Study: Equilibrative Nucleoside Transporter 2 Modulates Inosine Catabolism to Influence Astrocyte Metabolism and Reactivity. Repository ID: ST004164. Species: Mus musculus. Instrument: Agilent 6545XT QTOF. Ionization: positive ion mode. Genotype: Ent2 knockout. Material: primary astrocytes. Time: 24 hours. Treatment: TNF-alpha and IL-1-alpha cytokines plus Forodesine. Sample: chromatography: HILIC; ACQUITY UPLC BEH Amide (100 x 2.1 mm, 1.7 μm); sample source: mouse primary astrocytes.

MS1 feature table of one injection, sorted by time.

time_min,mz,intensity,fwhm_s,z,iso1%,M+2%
4.63,74.024,7.7e2,3,-,-,-
4.63,209.956,7.6e2,3,-,-,-
4.63,402.930,5.7e2,2,-,-,-
4.63,399.199,4.8e2,5,-,-,-
4.63,424.913,4.3e2,2,-,-,-
4.63,418.904,3.9e2,2,-,-,-
4.63,386.957,3.5e2,2,-,-,-
4.63,136.062,3.2e2,9,-,-,-
4.64,215.964,6.4e2,4,-,-,-
4.64,249.909,3.5e2,3,-,-,-
4.65,142.142,6.2e2,44,-,-,-
4.66,99.099,6.2e2,50,-,-,-
4.66,83.050,2.9e2,4,-,-,-
4.68,95.060,4.6e2,33,-,-,-
4.68,210.087,9.0e2,4,-,-,-
4.68,162.076,5.3e2,2,-,-,-
4.69,116.071,1.4e3,4,-,-,-
4.69,245.113,9.8e2,3,-,-,-
4.69,181.108,9.4e2,5,-,-,-
4.69,70.065,7.4e2,54,-,-,-
4.69,86.060,6.0e2,11,-,-,-
4.69,198.087,4.1e2,4,-,-,-
4.69,79.054,3.1e2,3,-,-,-
4.70,110.096,1.2e3,66,-,-,-
4.70,100.075,4.2e2,19,-,-,-
4.70,167.107,3.1e2,7,-,-,-
4.72,159.149,3.0e2,6,-,-,-
4.72,186.197,3.0e2,7,-,-,-
4.73,111.079,3.2e2,12,-,-,-
4.73,437.301,2.8e2,5,-,-,-
4.74,354.778,4.9e2,8,-,-,-
4.74,90.110,3.0e2,13,-,-,-
4.75,82.065,9.2e2,75,-,-,-
4.75,420.750,4.7e2,6,-,-,-
4.75,200.094,3.0e2,7,-,-,-
4.76,156.102,1.3e3,5,-,-,-
4.76,298.813,6.8e2,23,-,-,-
4.76,210.196,3.8e2,21,-,-,-
4.76,201.102,3.2e2,8,-,-,-
4.77,208.037,4.0e2,2,-,-,-
4.77,314.786,3.5e2,6,-,-,-
4.77,129.102,2.9e2,2,-,-,-
4.78,172.181,8.5e2,64,-,-,-
4.78,102.055,3.9e2,5,-,-,-
4.78,56.049,3.8e2,3,-,-,-
4.78,436.724,3.5e2,6,-,-,-
4.78,113.115,7.6e2,56,-,-,-
4.78,249.108,7.1e2,3,-,-,-
4.78,120.065,6.4e2,3,-,-,-
4.79,153.138,5.2e2,74,-,-,-
4.79,169.086,2.3e2,4,-,-,-
4.80,103.955,4.2e2,8,-,-,-
4.80,229.202,3.4e2,10,-,-,-
4.82,330.072,1.2e3,3,-,-,-
4.82,463.957,1.1e3,3,-,-,-
4.82,179.048,9.4e2,3,-,-,-
4.82,447.984,9.3e2,3,-,-,-
4.82,485.940,6.6e2,3,-,-,-
4.82,523.896,3.4e2,2,-,-,-
4.83,130.049,4.7e2,9,-,-,-
4.83,113.060,3.9e2,12,-,-,-
4.83,108.080,3.2e2,4,-,-,-
4.83,73.085,9.1e2,35,-,-,-
4.83,109.101,4.0e2,8,-,-,-
4.84,222.053,6.1e2,3,-,-,-
4.84,100.113,5.8e2,8,-,-,-
4.85,196.857,4.9e2,2,-,-,-
4.85,115.076,3.0e2,6,-,-,-
4.88,95.060,3.2e2,6,-,-,-
4.91,338.805,5.7e2,13,-,-,-
4.92,98.975,1.4e3,44,-,-,-
4.93,560.077,4.7e2,3,-,-,-
4.93,130.159,4.6e2,45,-,-,-
4.93,213.207,3.7e2,32,-,-,-
4.93,82.998,3.5e2,12,-,-,-
4.94,75.092,5.2e2,13,-,-,-
4.94,404.776,4.8e2,20,-,-,-
4.94,420.750,4.3e2,14,-,-,-
4.94,204.226,3.9e2,26,-,-,-
4.94,59.060,3.6e2,11,-,-,-
4.94,296.116,3.4e2,5,-,-,-
4.95,144.927,9.2e2,24,-,-,-
4.95,147.168,8.3e2,25,-,-,-
4.95,282.839,5.7e2,23,-,-,-
4.96,162.899,6.1e2,24,-,-,-
4.97,402.234,6.4e2,5,-,-,-
4.97,322.831,3.5e2,10,-,-,-
4.97,165.054,3.1e2,8,-,-,-
4.98,436.724,3.2e2,10,-,-,-
4.98,246.181,6.1e2,3,-,-,-
4.98,140.126,3.8e2,7,-,-,-
4.99,90.110,3.2e2,8,-,-,-
5.00,408.007,4.1e2,3,-,-,-
5.00,479.245,3.0e2,2,-,-,-
5.01,426.047,7.6e2,3,-,-,-
5.01,468.093,7.4e2,3,-,-,-
5.01,386.025,6.2e2,4,-,-,-
5.01,202.179,5.3e2,66,-,-,-
5.01,423.980,4.6e2,2,-,-,-
5.01,370.052,4.3e2,3,-,-,-
5.01,129.102,3.1e2,10,-,-,-
5.02,119.035,3.4e2,3,-,-,-
5.03,225.206,3.2e2,4,-,-,-
5.03,122.097,3.1e2,7,-,-,-
5.03,186.197,2.9e2,5,-,-,-
5.06,210.196,3.5e2,12,-,-,-
5.07,322.259,6.2e2,20,-,-,-
5.07,705.979,4.5e2,2,-,-,-
5.07,101.060,3.8e2,25,-,-,-
5.07,200.095,2.9e2,3,-,-,-
5.08,138.055,5.7e2,2,-,-,-
5.08,137.097,3.4e2,7,-,-,-
5.08,630.069,1.4e3,4,-,-,-
5.08,668.024,9.9e2,3,-,-,-
5.08,683.998,9.7e2,3,-,-,-
5.08,442.964,3.6e2,2,-,-,-
5.09,186.075,6.1e2,4,-,-,-
5.09,182.080,3.4e2,2,-,-,-
5.09,399.347,3.3e2,15,-,-,-
5.10,375.098,1.0e3,6,-,-,-
5.10,78.984,6.0e2,4,-,-,-
5.10,196.868,6.0e2,3,-,-,-
5.10,99.044,4.9e2,49,-,-,-
5.10,466.131,4.5e2,2,-,-,-
5.10,104.071,4.3e2,9,-,-,-
5.10,155.069,3.0e2,4,-,-,-
5.11,212.841,8.3e2,4,-,-,-
5.11,122.081,4.8e2,22,-,-,-
5.11,102.055,4.3e2,4,-,-,-
5.11,111.080,4.2e2,10,-,-,-
5.11,446.134,3.8e2,4,-,-,-
5.11,144.065,3.5e2,2,-,-,-
5.11,320.218,3.2e2,6,-,-,-
5.12,261.174,1.1e3,32,-,-,-
5.12,331.197,8.6e2,3,-,-,-
5.12,686.095,6.4e2,3,-,-,-
5.12,463.317,3.5e2,36,-,-,-
5.12,100.076,2.9e2,6,-,-,-
5.13,702.069,1.0e3,4,-,-,-
5.13,333.194,7.0e2,6,-,-,-
5.13,139.051,3.8e2,9,-,-,-
5.13,724.052,3.0e2,2,-,-,-
5.13,127.075,3.0e2,7,-,-,-
5.13,123.055,1.3e3,4,-,-,-
5.13,58.065,9.6e2,53,-,-,-
5.13,82.997,3.9e2,5,-,-,-
5.13,437.302,3.8e2,27,-,-,-
5.13,109.101,3.6e2,23,-,-,-
5.13,139.075,3.4e2,5,-,-,-
5.13,740.025,2.8e2,2,-,-,-
5.14,335.073,3.7e2,2,-,-,-
5.14,229.202,3.1e2,4,-,-,-
5.15,140.126,3.8e2,7,-,-,-
5.16,130.142,1.3e3,8,-,-,-
5.17,125.107,1.1e3,66,-,-,-
5.17,178.873,6.6e2,6,-,-,-
5.17,75.092,4.8e2,6,-,-,-
5.17,338.806,4.5e2,4,-,-,-
5.18,144.927,7.7e2,5,-,-,-
5.18,156.149,5.7e2,29,-,-,-
5.18,282.839,4.3e2,3,-,-,-
5.18,204.226,3.6e2,5,-,-,-
5.18,404.776,2.9e2,2,-,-,-
5.18,108.080,2.5e2,6,-,-,-
5.18,143.154,5.8e2,74,-,-,-
5.18,298.813,4.7e2,4,-,-,-
5.18,162.899,4.1e2,3,-,-,-
5.19,103.955,5.0e2,19,-,-,-
5.19,354.778,2.9e2,4,-,-,-
5.20,125.071,4.1e2,44,-,-,-
5.20,94.930,3.9e2,5,-,-,-
5.21,116.107,5.5e2,22,-,-,-
5.21,113.060,4.9e2,28,-,-,-
5.22,112.051,9.3e2,3,-,-,-
5.22,97.028,6.6e2,2,-,-,-
5.23,511.095,1.2e3,3,-,-,-
5.23,700.148,9.0e2,2,-,-,-
5.23,184.073,7.4e2,4,-,-,-
5.24,234.025,1.2e3,3,-,-,-
5.24,98.000,8.0e2,3,-,-,-
5.24,656.094,7.0e2,2,-,-,-
5.24,269.944,5.6e2,3,-,-,-
5.24,91.054,4.1e2,42,-,-,-
5.24,174.896,4.0e2,3,-,-,-
5.25,194.033,1.1e3,3,-,-,-
5.25,672.068,8.6e2,2,-,-,-
5.25,87.055,5.7e2,2,-,-,-
5.25,694.049,4.5e2,2,-,-,-
5.25,304.161,4.3e2,2,-,-,-
5.25,227.125,3.4e2,2,-,-,-
5.25,154.059,3.2e2,2,-,-,-
5.26,564.082,1.2e3,3,-,-,-
5.26,548.108,6.5e2,2,-,-,-
5.26,446.134,4.9e2,7,-,-,-
5.26,440.227,2.9e2,5,-,-,-
5.27,81.913,5.5e2,96,-,-,-
5.28,196.877,6.3e2,5,-,-,-
5.28,212.851,5.5e2,4,-,-,-
5.28,59.060,4.7e2,25,-,-,-
5.28,429.239,3.7e2,22,-,-,-
5.28,139.075,3.4e2,6,-,-,-
5.29,176.875,1.4e3,3,-,-,-
5.29,130.141,9.9e2,8,-,-,-
5.29,144.927,5.2e2,6,-,-,-
5.29,142.142,4.7e2,6,-,-,-
5.29,137.097,3.0e2,3,-,-,-
5.29,129.102,2.9e2,9,-,-,-
5.30,178.873,3.1e2,2,-,-,-
5.31,345.130,2.9e2,9,-,-,-
5.32,405.008,1.4e3,5,-,-,-
5.32,346.040,6.1e2,2,-,-,-
5.32,362.014,5.8e2,3,-,-,-
5.32,605.015,4.6e2,3,-,-,-
5.32,90.110,3.0e2,7,-,-,-
5.32,109.076,3.0e2,8,-,-,-
5.33,324.058,1.3e3,3,-,-,-
5.33,447.067,1.1e3,3,-,-,-
5.33,264.089,5.7e2,6,-,-,-
5.33,111.080,5.4e2,16,-,-,-
5.33,125.071,3.1e2,8,-,-,-
5.33,697.099,9.6e2,2,-,-,-
5.33,735.054,6.3e2,2,-,-,-
5.33,446.947,6.0e2,4,-,-,-
5.33,393.017,4.4e2,4,-,-,-
5.34,408.991,1.4e3,4,-,-,-
5.34,424.964,1.3e3,4,-,-,-
5.34,167.107,5.3e2,40,-,-,-
5.34,102.055,4.9e2,8,-,-,-
5.34,110.035,3.8e2,2,-,-,-
5.34,210.196,2.5e2,4,-,-,-
5.35,430.972,4.8e2,3,-,-,-
5.35,462.920,4.5e2,3,-,-,-
5.35,484.903,3.5e2,3,-,-,-
5.35,468.928,2.8e2,3,-,-,-
5.36,172.181,6.9e2,7,-,-,-
5.36,81.070,5.1e2,59,-,-,-
5.36,128.126,4.8e2,7,-,-,-
5.36,204.226,3.0e2,6,-,-,-
5.38,153.091,3.7e2,5,-,-,-
5.38,138.066,6.1e2,11,-,-,-
5.38,103.086,3.3e2,8,-,-,-
5.38,127.075,3.3e2,12,-,-,-
5.38,122.096,3.2e2,4,-,-,-
5.39,203.150,1.4e3,2,-,-,-
5.39,103.955,4.9e2,21,-,-,-
5.39,201.102,4.8e2,34,-,-,-
5.39,79.054,3.1e2,4,-,-,-
5.40,84.045,5.8e2,3,-,-,-
5.40,399.346,4.8e2,22,-,-,-
5.40,109.064,4.1e2,23,-,-,-
5.41,174.896,1.2e3,9,-,-,-
5.41,294.854,6.6e2,3,-,-,-
5.41,251.982,3.4e2,18,-,-,-
5.42,158.921,8.3e2,8,-,-,-
5.42,142.947,5.1e2,7,-,-,-
5.42,250.986,3.0e2,3,-,-,-
5.43,356.075,6.6e2,2,-,-,-
5.43,302.923,3.6e2,4,-,-,-
5.43,256.899,3.1e2,3,-,-,-
5.44,252.053,5.1e2,3,-,-,-
5.44,400.899,4.2e2,4,-,-,-
5.45,416.859,6.1e2,4,-,-,-
5.47,465.991,1.5e3,3,-,-,-
5.47,348.070,6.3e2,5,-,-,-
5.48,280.963,5.1e2,6,-,-,-
5.49,450.017,6.9e2,3,-,-,-
5.50,324.059,4.8e2,4,-,-,-
5.50,278.880,2.7e2,4,-,-,-
5.53,149.024,7.2e2,21,-,-,-
5.55,217.938,7.8e2,8,-,-,-
5.55,201.102,5.1e2,11,-,-,-
5.55,82.914,4.9e2,97,-,-,-
5.56,321.000,7.5e2,4,-,-,-
5.56,120.965,6.5e2,7,-,-,-
5.56,121.101,5.0e2,44,-,-,-
5.57,164.008,1.5e3,6,-,-,-
5.57,305.026,1.1e3,4,-,-,-
5.57,532.185,6.0e2,2,-,-,-
5.57,424.064,5.8e2,3,-,-,-
5.57,446.045,3.8e2,2,-,-,-
5.57,139.075,3.2e2,4,-,-,-
5.58,211.038,5.0e2,2,-,-,-
5.58,137.096,4.1e2,7,-,-,-
5.58,200.139,5.0e2,6,-,-,-
5.58,113.060,4.4e2,15,-,-,-
5.58,342.982,3.6e2,3,-,-,-
5.58,109.076,3.0e2,3,-,-,-
5.59,201.963,1.1e3,8,-,-,-
5.59,130.050,5.8e2,9,-,-,-
5.60,95.086,6.6e2,16,-,-,-
5.60,185.990,5.1e2,6,-,-,-
5.60,182.081,3.9e2,10,-,-,-
5.60,123.055,3.8e2,12,-,-,-
5.61,299.940,3.2e2,6,-,-,-
5.61,111.044,2.9e2,11,-,-,-
5.63,223.977,8.6e2,20,-,-,-
5.63,152.057,4.5e2,2,-,-,-
5.63,138.066,4.4e2,11,-,-,-
5.63,55.054,3.1e2,3,-,-,-
5.64,167.107,4.9e2,14,-,-,-
5.64,127.075,3.1e2,11,-,-,-
5.65,98.976,5.5e2,5,-,-,-
5.65,364.587,5.5e2,2,-,-,-
5.65,109.101,4.1e2,14,-,-,-
5.65,139.051,3.3e2,6,-,-,-
5.65,427.376,3.2e2,4,-,-,-
5.66,291.129,1.0e3,3,-,-,-
5.66,766.121,7.1e2,3,-,-,-
5.66,81.070,6.3e2,14,-,-,-
5.66,750.148,5.4e2,3,-,-,-
5.66,86.060,4.8e2,11,-,-,-
5.66,109.064,4.3e2,12,-,-,-
5.66,153.091,3.4e2,4,-,-,-
5.66,91.054,3.2e2,14,-,-,-
5.66,153.138,2.6e2,5,-,-,-
5.67,84.045,8.2e2,10,-,-,-
5.67,427.094,7.4e2,2,-,-,-
5.67,101.060,5.5e2,9,-,-,-
5.67,115.076,5.5e2,41,-,-,-
5.67,346.126,5.3e2,2,-,-,-
5.67,99.044,4.9e2,15,-,-,-
5.67,104.071,4.6e2,4,-,-,-
5.67,122.081,3.6e2,3,-,-,-
5.67,103.086,2.7e2,4,-,-,-
5.68,110.071,5.7e2,13,-,-,-
5.68,79.054,3.7e2,5,-,-,-
5.68,142.947,3.5e2,3,-,-,-
5.68,155.069,3.0e2,6,-,-,-
5.68,111.080,4.6e2,10,-,-,-
5.68,109.075,3.8e2,3,-,-,-
5.69,405.008,7.5e2,2,-,-,-
5.69,294.854,5.1e2,6,-,-,-
5.69,278.879,5.1e2,6,-,-,-
5.69,97.028,5.0e2,2,-,-,-
5.69,748.295,4.5e2,2,-,-,-
5.69,202.179,4.1e2,12,-,-,-
5.69,77.038,3.6e2,10,-,-,-
5.69,442.965,3.2e2,2,-,-,-
5.69,130.159,3.2e2,5,-,-,-
5.70,196.877,4.1e2,5,-,-,-
5.70,124.085,3.4e2,4,-,-,-
5.71,59.060,5.2e2,10,-,-,-
5.71,491.226,3.8e2,2,-,-,-
5.72,136.931,3.3e2,5,-,-,-
5.73,342.017,9.6e2,6,-,-,-
5.73,366.053,9.5e2,6,-,-,-
5.73,326.013,4.7e2,8,-,-,-
5.75,389.120,1.6e3,4,-,-,-
5.75,341.988,1.2e3,8,-,-,-
5.75,357.961,6.4e2,7,-,-,-
5.75,550.205,6.4e2,2,-,-,-
5.76,405.095,1.4e3,4,-,-,-
5.76,451.141,9.6e2,5,-,-,-
5.76,244.039,6.3e2,7,-,-,-
5.77,469.152,4.9e2,4,-,-,-
5.78,304.097,7.7e2,8,-,-,-
5.78,56.049,7.7e2,6,-,-,-
5.78,162.955,5.0e2,6,-,-,-
5.78,207.058,5.2e2,7,-,-,-
5.78,158.951,4.5e2,11,-,-,-
5.80,287.089,5.9e2,15,-,-,-
5.80,102.091,5.4e2,7,-,-,-
5.80,109.065,3.6e2,3,-,-,-
5.81,340.027,1.6e3,11,-,-,-
5.81,290.145,5.1e2,3,-,-,-
5.82,165.054,3.3e2,6,-,-,-
5.83,196.877,4.4e2,4,-,-,-
5.84,115.123,4.1e2,6,-,-,-
5.84,212.851,4.1e2,4,-,-,-
5.84,85.084,4.0e2,6,-,-,-
5.84,138.066,3.2e2,4,-,-,-
5.84,103.086,3.0e2,3,-,-,-
5.84,206.157,2.9e2,3,-,-,-
5.85,116.071,5.7e2,4,-,-,-
5.85,174.896,4.4e2,5,-,-,-
5.85,201.102,4.3e2,6,-,-,-
5.85,103.955,4.0e2,5,-,-,-
5.85,122.081,3.6e2,3,-,-,-
5.85,146.164,3.5e2,4,-,-,-
5.85,110.096,3.1e2,4,-,-,-
5.85,130.159,3.0e2,6,-,-,-
5.86,405.008,1.2e3,3,-,-,-
5.86,743.084,7.4e2,5,3,121,-
5.86,410.215,4.6e2,7,-,-,-
5.86,598.065,3.6e2,2,-,-,-
5.87,618.995,5.0e2,2,-,-,-
5.88,77.038,4.7e2,107,-,-,-
5.88,712.189,3.7e2,2,-,-,-
5.88,691.065,3.6e2,4,-,-,-
5.88,322.076,5.4e2,2,-,-,-
5.88,344.058,5.0e2,2,-,-,-
5.88,153.091,3.1e2,5,-,-,-
5.89,360.032,7.9e2,3,-,-,-
5.89,130.050,4.4e2,4,-,-,-
5.89,82.998,4.4e2,9,-,-,-
5.90,1014.995,1.1e3,4,1,25,-
5.90,1036.975,4.0e2,4,-,-,-
5.90,100.076,3.9e2,10,-,-,-
5.90,124.025,3.2e2,4,-,-,-
5.90,337.141,2.9e2,4,-,-,-
